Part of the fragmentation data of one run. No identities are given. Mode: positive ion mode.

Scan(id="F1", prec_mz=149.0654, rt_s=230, m_z=[77.0382,105.0333,106.0343,108.9888,130.0097,131.9993], i=[4,100,4,7,9,4])

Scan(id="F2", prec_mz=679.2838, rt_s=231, m_z=[336.0318,337.1050,338.1082,365.1364,366.1392,367.1238], i=[3,56,12,100,14,5])

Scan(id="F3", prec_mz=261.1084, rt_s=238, m_z=[176.0249,194.9405,219.9323,227.1346,231.0610,233.0033,245.0824,249.9750,261.1078], i=[4,5,4,7,5,6,5,9,100])

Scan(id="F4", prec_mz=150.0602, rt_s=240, m_z=[104.0085,105.0331,107.0411,108.9148,122.0197,131.9980,146.0306,150.0621], i=[6,100,8,6,10,10,7,62])

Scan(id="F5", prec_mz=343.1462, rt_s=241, m_z=[77.0341,105.0329,149.0602,163.0301,163.0751,164.0761,237.9521,268.9705,283.0254,284.9314], i=[4,16,3,4,100,12,3,3,5,3])

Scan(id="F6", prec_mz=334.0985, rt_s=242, m_z=[105.0348,149.0598,150.0642,334.0989], i=[4,100,23,12])

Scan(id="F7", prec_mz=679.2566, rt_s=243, m_z=[337.1059,338.1115,365.0554,365.1366,366.1412], i=[48,7,4,100,20])

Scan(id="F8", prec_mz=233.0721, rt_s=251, m_z=[78.0326,105.0340,117.0721,136.9832,195.0124,197.0092,200.9996,207.0547,209.0591,211.9886,213.9591,215.0119,215.1024,230.0181,230.0824], i=[23,100,18,28,29,20,17,32,53,15,30,14,24,14,49])

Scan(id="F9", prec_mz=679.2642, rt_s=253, m_z=[337.1030,338.1093,365.1357,366.1396,367.1409], i=[44,9,100,23,3])

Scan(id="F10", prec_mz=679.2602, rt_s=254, m_z=[337.1049,338.1112,365.1360,366.1362,367.1431], i=[66,11,100,25,3])

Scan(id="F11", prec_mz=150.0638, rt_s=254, m_z=[90.9723,105.0339,106.0319,134.0588,150.0627], i=[8,57,15,15,100])

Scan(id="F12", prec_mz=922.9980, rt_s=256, m_z=[117.0686,232.9171,245.9364,247.9332,250.9059,319.9245,321.9273,341.9406,453.9494,545.9680,565.9646,657.9615,675.9728,677.9787,678.9938,769.9824,789.9926,790.9797], i=[10,12,12,21,17,13,32,12,11,14,19,12,13,66,16,10,100,10])

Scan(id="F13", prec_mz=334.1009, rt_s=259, m_z=[105.0354,136.9309,140.0013,149.0599,150.0310,150.0613,151.0650,151.0945,152.9042,205.9277,207.1344,214.9133,215.0255,267.0591,287.0528,313.0708,334.0960], i=[6,4,4,100,4,15,4,8,3,3,3,4,6,3,3,3,17])

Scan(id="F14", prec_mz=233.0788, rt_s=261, m_z=[105.0338,134.9307,149.0551,152.9354,154.9853,170.9728,177.0926,178.9941,180.0078,184.9676,196.9699,197.0090,202.0696,209.0675,218.0682,221.0708,221.9228,233.0782], i=[2,2,2,3,3,4,2,4,2,2,4,3,3,16,5,4,2,100])

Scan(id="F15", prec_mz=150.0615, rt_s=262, m_z=[77.0370,89.0597,105.0329,106.0391,122.0007,131.0025,146.0282,150.0628], i=[18,10,100,24,10,9,10,56])

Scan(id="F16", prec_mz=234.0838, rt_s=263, m_z=[105.0327,118.9240,138.9835,161.9872,176.1386,186.9315,211.9439,217.0134,219.0754,219.9977,220.0662,231.0571,234.0828], i=[70,40,18,17,29,24,20,31,31,34,23,30,100])

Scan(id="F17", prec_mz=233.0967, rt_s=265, m_z=[77.0372,105.0348,125.0924,161.9932,172.9508,178.0633,179.0035,193.9291,209.0616,211.9706,214.9338,215.0112], i=[27,34,61,36,28,27,100,45,46,31,28,30])

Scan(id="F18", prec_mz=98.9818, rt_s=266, m_z=[77.9990,87.0045,96.0095,98.9844], i=[8,8,6,100])

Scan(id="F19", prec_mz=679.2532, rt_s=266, m_z=[133.8491,337.1075,338.1105,365.0522,365.1369,366.1384,367.1464,449.0759,614.9740], i=[4,58,22,3,100,35,5,3,3])

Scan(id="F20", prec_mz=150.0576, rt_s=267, m_z=[105.0351,106.0356,128.0342], i=[100,8,15])

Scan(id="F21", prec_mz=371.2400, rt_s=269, m_z=[124.0874,172.9520,178.9854,222.9586,251.0843,265.9894,296.8868,303.0109,314.0595,315.9309,320.8650,327.9963,329.0139,337.2104,351.9341,359.4256,369.0608,371.2399], i=[6,7,8,7,6,6,8,10,6,17,6,6,9,7,8,6,8,100])

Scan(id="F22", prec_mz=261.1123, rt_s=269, m_z=[139.1104,151.9893,154.0546,170.0994], i=[87,90,100,55])

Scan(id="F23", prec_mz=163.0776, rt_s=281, m_z=[95.0477,99.9688,105.0335,136.0844,139.9833,160.9961,163.0754], i=[6,7,94,5,6,11,100])

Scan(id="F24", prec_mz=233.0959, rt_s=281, m_z=[105.0326,172.0048,180.0002,197.0117,209.0710,210.8951,211.8273,215.0228,216.0231], i=[67,27,23,22,100,26,23,38,31])

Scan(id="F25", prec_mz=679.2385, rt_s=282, m_z=[137.0038,232.9855,337.0468,337.1032,338.1138,345.0245,365.1359,366.1329,373.9532,499.0687,505.0261,599.7503], i=[3,3,4,52,9,4,100,17,4,3,3,3])

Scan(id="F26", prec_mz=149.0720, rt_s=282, m_z=[77.0415,104.8652,105.0334,130.0850,131.9318], i=[11,11,100,10,6])

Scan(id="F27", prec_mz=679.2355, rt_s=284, m_z=[99.0468,199.0242,337.1053,338.1110,365.1369,366.1380,367.1418,469.0602], i=[3,3,55,15,100,20,4,3])

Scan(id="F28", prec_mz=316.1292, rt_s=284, m_z=[105.0327,149.0600,150.0622], i=[15,100,12])

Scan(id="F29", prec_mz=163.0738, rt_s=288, m_z=[84.9603,105.0329,106.0379,107.0485,116.9761,138.0693,163.0740], i=[5,57,13,6,10,10,100])

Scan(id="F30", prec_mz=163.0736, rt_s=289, m_z=[105.0337,117.9328,122.0571,159.9703,163.0752], i=[60,8,13,9,100])

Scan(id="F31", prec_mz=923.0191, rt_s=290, m_z=[211.9430,229.9171,245.9381,247.9355,299.9228,321.9268,341.9320,433.9393,451.9495,453.9477,545.9650,563.9722,565.9496,657.9747,677.9722,678.9613,789.9852,790.9907], i=[9,11,9,26,10,20,17,15,22,25,11,9,34,15,70,9,100,10])

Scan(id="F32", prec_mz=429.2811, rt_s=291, m_z=[90.0551,136.9089,149.0590,154.9397,177.0113,225.0720,267.0528,287.1260,305.0771,334.0983,335.0091,367.2122,370.8217,381.7976,387.3640,407.0569,427.0956,429.2834], i=[9,7,7,10,7,7,8,7,7,15,15,7,18,8,8,8,8,100])

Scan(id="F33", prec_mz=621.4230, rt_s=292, m_z=[101.0562,112.9996,244.9274,248.9829,249.1464,265.0132,287.9471,321.8844,332.9710,371.8549,393.9759,469.1398,556.9384,575.9880,590.4378,591.5129,619.3560,621.4207], i=[6,8,6,8,8,6,9,8,8,7,6,6,9,6,7,6,10,100])

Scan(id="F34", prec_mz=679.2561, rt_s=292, m_z=[137.0016,176.9660,252.2462,337.1055,338.1012,352.9875,365.0562,365.1352,366.1428,367.1509,529.8188,591.0776,594.0020,597.8394,602.4977], i=[3,4,3,76,11,3,4,100,40,3,3,3,3,3,3])

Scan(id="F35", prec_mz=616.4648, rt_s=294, m_z=[99.0788,117.0892,145.0024,175.1321,181.0647,185.0459,213.1201,233.1863,245.1343,290.8334,399.8029,418.2234,531.3606,567.0146,568.0047,577.0448,597.0374,616.4695], i=[45,53,36,84,48,39,38,59,41,53,52,42,47,38,36,36,55,100])

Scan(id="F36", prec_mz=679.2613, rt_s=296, m_z=[155.0015,337.1034,338.1078,365.0208,365.1376,366.1415,367.1446,539.0916], i=[3,36,10,3,100,28,10,3])

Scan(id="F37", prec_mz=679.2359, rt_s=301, m_z=[225.1241,265.2588,302.2792,335.2798,337.1045,338.1099,347.0184,365.1371,366.1414,367.1413,387.1417,422.8635,524.5648,551.0864,566.6785,571.3780,590.2243,639.0881], i=[3,4,5,3,41,16,5,100,23,4,3,3,3,4,3,3,4,3])

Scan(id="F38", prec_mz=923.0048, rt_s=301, m_z=[177.9836,245.9350,247.9345,248.9107,250.9090,299.9254,319.9324,321.9247,431.9554,433.9433,453.9457,543.9590,565.9652,677.9286,677.9777,789.9876,790.9824,923.0126], i=[6,13,18,5,12,14,10,7,7,8,6,6,12,8,25,63,12,100])

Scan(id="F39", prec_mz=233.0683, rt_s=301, m_z=[105.0328,106.0410,108.0201,193.8901,195.9263,197.0130,197.0902,200.0633,201.1156,211.9985,215.0246,217.1187,218.0822,221.0602,223.0411,228.9536,230.2467], i=[100,29,20,24,40,19,27,42,29,36,65,27,60,39,30,19,23])

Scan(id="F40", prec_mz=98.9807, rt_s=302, m_z=[80.9740,87.0068,88.0308,95.0121,97.0093,98.9841], i=[6,11,13,5,6,100])

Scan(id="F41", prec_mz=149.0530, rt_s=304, m_z=[77.0387,105.0341,106.0382,121.0301,132.0531], i=[7,100,7,12,7])

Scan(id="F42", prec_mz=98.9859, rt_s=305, m_z=[96.0098,98.9841], i=[15,100])

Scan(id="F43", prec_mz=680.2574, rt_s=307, m_z=[148.9297,243.0927,277.8243,303.9896,337.0231,337.1057,338.1067,348.9273,365.1339,365.1898,366.1409,367.1382,368.1538,373.1189,376.8201,451.0613,570.9889,583.0767], i=[3,3,3,4,3,89,16,3,100,4,32,10,9,4,5,8,4,4])

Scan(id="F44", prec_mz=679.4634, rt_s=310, m_z=[196.2484,272.9990,329.7386,337.1043,338.1036,354.0249,364.9696,365.1374,366.1101,366.1418,367.1412,373.1747,537.0106,587.7482,679.4598], i=[3,3,4,73,23,4,4,100,4,29,12,3,3,3,29])

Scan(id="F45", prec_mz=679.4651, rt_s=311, m_z=[337.1030,338.1142,339.1135,365.1360,366.1362,367.1389,679.4572], i=[58,10,4,100,17,5,37])

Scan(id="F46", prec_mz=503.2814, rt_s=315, m_z=[136.9198,149.0574,159.0621,215.0264,219.0282,241.0406,272.8744,287.8855,348.1125,390.8235,407.1308,427.0348,437.5063,449.0361,457.2774,460.9645,499.2006,503.2829], i=[10,8,13,11,7,9,8,12,8,7,7,7,8,10,14,7,15,100])

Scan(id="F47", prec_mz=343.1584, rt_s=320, m_z=[105.0325,163.0748,164.0791,197.0109,243.1238], i=[29,100,11,7,3])

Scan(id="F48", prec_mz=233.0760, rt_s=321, m_z=[105.0377,150.9874,154.9902,164.9261,172.9478,177.1292,189.1127,190.9453,209.0662,214.9940,219.0210,229.9566,233.0792], i=[10,7,6,4,5,5,4,6,13,6,4,6,100])

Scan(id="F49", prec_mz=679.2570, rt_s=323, m_z=[337.1039,338.1185,365.0610,365.1351,366.1409,367.1395,402.9829,597.1848,636.1534,647.0330,677.4429], i=[51,5,5,100,22,6,3,3,3,4,3])

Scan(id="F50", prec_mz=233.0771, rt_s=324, m_z=[136.9326,161.0233,163.0791,175.0888,178.9896,180.9701,197.0106,209.0574,215.0190,218.0747,230.0584,233.0763], i=[6,5,5,7,5,7,5,9,14,7,6,100])

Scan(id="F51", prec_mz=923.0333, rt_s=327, m_z=[229.9233,232.9225,245.9319,247.9302,250.9108,319.9384,321.9293,339.9407,341.9373,431.9515,433.9439,565.9641,675.9752,677.9739,789.9859,790.9961,791.9880,808.9895], i=[11,15,19,29,12,21,15,35,22,17,12,38,12,89,100,23,14,12])

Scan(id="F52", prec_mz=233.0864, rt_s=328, m_z=[105.0330,122.0715,136.9309,154.9431,178.9933,188.9358,215.0298], i=[44,44,38,38,49,100,80])

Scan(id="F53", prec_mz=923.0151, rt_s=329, m_z=[229.9203,234.9611,245.9351,247.9344,319.9329,321.9275,339.9384,433.9428,453.9536,545.9596,563.9646,565.9707,675.9829,677.9773,678.9875,789.9918,790.9935,923.0136], i=[9,6,10,22,12,13,6,7,13,9,7,16,6,27,14,60,18,100])

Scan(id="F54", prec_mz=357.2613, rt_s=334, m_z=[112.9981,131.0149,149.0610,163.0779,197.0138,220.9291,274.9171,276.9386,283.0102,290.8843,306.8382,318.9532,328.9614,340.2169,355.2244,355.2826,355.3656,357.2603], i=[4,3,12,17,6,4,4,5,6,3,4,4,4,3,6,20,7,100])

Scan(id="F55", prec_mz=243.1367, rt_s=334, m_z=[85.1034,86.1056,139.1084,172.9526,211.9314,212.9626,214.9783,221.0153,227.9419,243.1353], i=[15,5,6,12,8,7,5,7,7,100])

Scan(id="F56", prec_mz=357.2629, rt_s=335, m_z=[149.0592,163.0585,163.0757,186.9634,202.0498,227.1371,259.0091,273.0407,278.8359,286.8929,296.2993,321.2125,331.3497,355.2461,355.2869,357.2615], i=[5,6,14,5,4,4,3,5,5,5,4,4,4,5,13,100])

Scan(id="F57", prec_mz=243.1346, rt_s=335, m_z=[85.0992,105.0313,121.0998,194.9862,197.0147,208.2133,218.9473,219.1963,227.2038,231.0704,243.1359], i=[24,6,9,5,4,6,7,5,8,10,100])

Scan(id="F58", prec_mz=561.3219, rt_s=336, m_z=[149.0625,177.0336,221.9454,284.8720,293.0150,347.1249,426.9778,431.0793,437.0201,437.3376,469.7433,496.0595,515.3122,516.9846,541.1336,541.3513,558.3918,561.3264], i=[8,8,10,8,8,8,8,15,9,11,8,14,14,11,8,8,9,100])

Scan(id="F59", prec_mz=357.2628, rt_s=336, m_z=[105.0332,109.1044,163.0744,183.0164,213.8869,237.9506,315.8893,327.0066,329.1875,331.0926,331.2175,333.9335,339.2363,347.1989,355.2945,357.2625], i=[7,6,31,7,6,7,6,6,8,7,7,7,6,6,13,100])

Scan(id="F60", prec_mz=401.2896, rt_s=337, m_z=[149.0599,163.0814,179.0138,256.0558,265.8793,326.8846,353.1854,356.8611,375.0645,380.8317,399.0663,399.2427,399.3058,399.4923,401.2860], i=[7,11,5,9,5,4,4,6,4,6,8,9,14,6,100])

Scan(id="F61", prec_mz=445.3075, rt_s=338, m_z=[79.0186,165.0219,173.1042,215.0344,254.1268,305.0127,308.8728,324.8494,336.8293,367.0013,382.8501,406.0920,406.8462,420.7892,426.0452,442.1181,443.2825,445.3086], i=[7,7,9,8,8,8,9,7,7,12,9,11,9,9,7,7,7,100])

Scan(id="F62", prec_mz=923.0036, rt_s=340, m_z=[245.9343,247.9308,319.9324,321.9301,341.9346,433.9385,453.9498,543.9399,545.9590,563.9687,565.9689,657.9637,677.9809,678.9777,789.9861,790.9858,807.9916,923.0150], i=[5,16,7,12,6,15,26,5,7,7,13,5,31,9,51,10,7,100])

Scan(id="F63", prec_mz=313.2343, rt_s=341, m_z=[105.0339,149.0607,150.0627,313.2379], i=[15,100,5,14])

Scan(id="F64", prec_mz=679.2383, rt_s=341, m_z=[272.7032,311.2690,337.1071,338.1066,339.1100,365.1351,365.2047,366.1393,436.1634,601.2589], i=[4,3,62,16,5,100,4,17,3,4])

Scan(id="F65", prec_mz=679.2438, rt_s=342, m_z=[191.0073,326.8791,337.1053,338.1106,365.1376,366.1397,367.1498,385.2016,399.7921,424.8879,474.5431,565.9184,581.7242,621.8840,663.1850], i=[4,3,72,14,100,34,4,3,3,3,3,3,3,3,4])

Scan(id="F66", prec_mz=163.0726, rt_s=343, m_z=[96.0521,105.0324,117.9751,163.0753], i=[18,34,7,100])

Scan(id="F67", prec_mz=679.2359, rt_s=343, m_z=[149.0595,245.1971,263.1092,287.1345,337.1053,338.1099,351.0478,365.0175,365.0862,365.1340,366.1028,366.1389,376.0510,419.1474,471.1183,481.1018,513.8751,654.9662], i=[3,5,3,6,38,14,4,5,4,100,6,20,4,4,4,3,3,4])

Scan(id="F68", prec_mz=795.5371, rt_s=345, m_z=[84.0518,149.0551,287.1161,322.1724,371.1964,392.1081,416.8954,430.0447,452.7718,484.9813,564.7326,613.7420,640.9229,715.7984,731.6941,749.0818,793.5767,795.5446], i=[6,6,10,7,6,8,6,6,7,6,6,11,8,6,7,7,11,100])

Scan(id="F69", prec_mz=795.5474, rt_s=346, m_z=[87.0114,107.0495,118.0949,124.9315,313.0154,338.1172,375.0525,434.8900,490.6982,563.9831,584.2691,588.7440,654.3726,678.7157,694.1741,739.0477,753.9987,795.5488], i=[11,8,8,6,8,7,7,7,10,8,7,7,10,8,7,10,7,100])

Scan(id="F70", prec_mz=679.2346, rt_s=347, m_z=[192.8935,280.0663,337.1072,338.1184,365.1364,366.1392,479.0922,479.5637,565.8242], i=[3,5,43,10,100,23,3,4,3])

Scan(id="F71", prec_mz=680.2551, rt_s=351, m_z=[220.1537,337.1050,337.8121,338.1085,365.1357,366.1421,434.8000], i=[3,75,4,7,100,22,4])

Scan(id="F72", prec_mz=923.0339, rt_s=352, m_z=[229.9221,238.9584,247.9308,299.9292,319.9348,321.9329,433.9420,451.9573,453.9518,543.9748,545.9650,565.9705,658.9803,677.9742,678.9634,789.9929,790.9919,808.0033], i=[12,15,21,14,12,21,13,15,30,18,12,38,11,67,15,100,31,15])

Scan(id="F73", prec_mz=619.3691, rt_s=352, m_z=[140.8509,154.9420,156.9336,243.2859,312.0677,313.2066,338.1046,416.9037,420.8230,459.2544,481.0791,485.0278,573.3720,575.3252,616.2172,617.2084,617.5953,619.3686], i=[8,8,8,8,10,10,10,7,9,9,8,8,17,8,8,8,9,100])

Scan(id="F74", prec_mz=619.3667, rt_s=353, m_z=[177.1009,188.0406,243.9242,256.9475,345.1990,365.1294,382.7758,457.2735,470.8020,497.0006,515.3234,518.0706,531.0338,540.0174,573.3204,577.2376,583.0468,619.3712], i=[8,7,7,6,9,8,7,10,8,7,8,7,8,10,12,7,6,100])

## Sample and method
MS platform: maXis
Run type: blank
Data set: Danone fermentation study
Tags: fecal, fermentation, fermented foods
Repository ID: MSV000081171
